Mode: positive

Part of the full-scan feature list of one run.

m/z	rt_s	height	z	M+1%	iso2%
1469.721	357	3.8e1	-	-	-
801.219	358	2.2e1	-	-	-
141.961	358	3.0e1	-	-	-
688.193	358	2.4e1	-	-	-
745.199	359	4.2e1	-	-	-
631.160	362	8.0e1	-	-	-
141.958	362	3.5e1	-	-	-
353.083	363	3.2e1	-	-	-
701.187	363	2.6e1	-	-	-
469.105	363	8.0e1	-	-	-
599.116	363	3.9e1	-	-	-
776.208	364	4.6e1	-	-	-
557.168	365	2.1e1	-	-	-
711.199	366	4.5e1	1	46	-
331.080	366	4.4e1	-	-	-
671.191	366	6.6e1	-	-	-
761.190	366	5.5e1	-	-	-
629.129	367	8.4e1	-	-	-
186.956	367	3.7e1	-	-	-
141.958	367	2.9e1	-	-	-
817.223	369	2.9e1	-	-	-
823.335	373	5.5e1	-	-	-
478.145	373	3.0e1	-	-	-
557.162	374	7.1e1	1	38	-
643.166	374	4.1e1	-	-	-
186.959	375	3.0e1	-	-	-
287.056	377	5.2e1	-	-	-
197.157	378	3.0e1	-	-	-
806.333	378	2.7e1	-	-	-
431.132	379	5.4e1	-	-	-
179.142	379	7.3e1	-	-	-
161.135	380	4.4e1	-	-	-
683.359	380	4.0e1	-	-	-
415.165	380	2.1e1	-	-	-
481.310	380	6.8e1	-	-	-
714.288	380	3.3e1	-	-	-
643.372	380	2.3e1	-	-	-
301.246	381	4.6e1	-	-	-
613.156	381	4.4e1	-	-	-
442.259	382	3.8e1	-	-	-
478.146	382	4.2e1	-	-	-
478.155	383	4.3e1	-	-	-
810.264	383	4.3e1	-	-	-
824.292	384	7.1e1	1	46	-
874.168	384	4.8e1	-	-	-
255.207	384	4.6e1	-	-	-
743.214	384	2.4e1	-	-	-
1579.459	384	6.1e1	1	87	48
778.235	384	4.7e1	1	70	-
547.288	385	8.1e1	-	-	-
281.228	385	5.2e1	-	-	-
556.156	385	4.8e1	-	-	-
817.192	385	2.9e1	1	45	-
832.131	385	2.7e1	-	-	-
548.284	386	2.6e1	-	-	-
177.057	386	2.7e1	-	-	-
730.214	387	4.2e1	-	-	-
111.986	387	2.4e1	-	-	-
749.228	387	2.2e1	-	-	-
729.196	388	8.4e1	-	-	-
419.095	388	8.3e1	1	30	-
269.139	388	3.3e1	-	-	-
343.165	388	2.3e1	-	-	-
419.089	388	8.1e1	-	-	-
321.176	388	2.5e1	-	-	-
405.117	389	3.0e1	-	-	-
186.955	390	3.8e1	-	-	-
597.288	391	2.1e1	-	-	-
1461.402	395	3.1e1	-	-	-
800.280	396	3.0e1	-	-	-
531.293	396	2.2e1	-	-	-
549.298	397	7.6e1	-	-	-
315.231	397	7.6e1	-	-	-
567.318	397	4.3e1	-	-	-
769.360	397	3.9e1	-	-	-
801.290	397	3.6e1	1	44	-
301.253	398	3.4e1	-	-	-
271.205	398	3.4e1	-	-	-
141.960	398	2.7e1	-	-	-
535.291	398	2.4e1	-	-	-
317.243	403	2.4e1	-	-	-
141.959	404	3.5e1	-	-	-
130.966	406	6.4e1	-	-	-
285.167	410	2.8e1	-	-	-
130.969	410	4.7e1	-	-	-
186.956	411	3.3e1	-	-	-
113.964	412	6.1e1	-	-	-
599.176	414	2.5e1	-	-	-
415.148	416	2.1e1	-	-	-
130.967	417	5.9e1	-	-	-
186.958	417	3.9e1	-	-	-
563.280	419	2.6e1	-	-	-
315.228	419	2.1e1	-	-	-
821.226	419	2.7e1	1	45	-
581.290	420	2.3e1	-	-	-
600.308	420	5.2e1	1	49	-
498.135	420	3.6e1	-	-	-
557.162	421	5.2e1	-	-	-
169.978	421	2.3e1	-	-	-
141.959	422	4.1e1	-	-	-
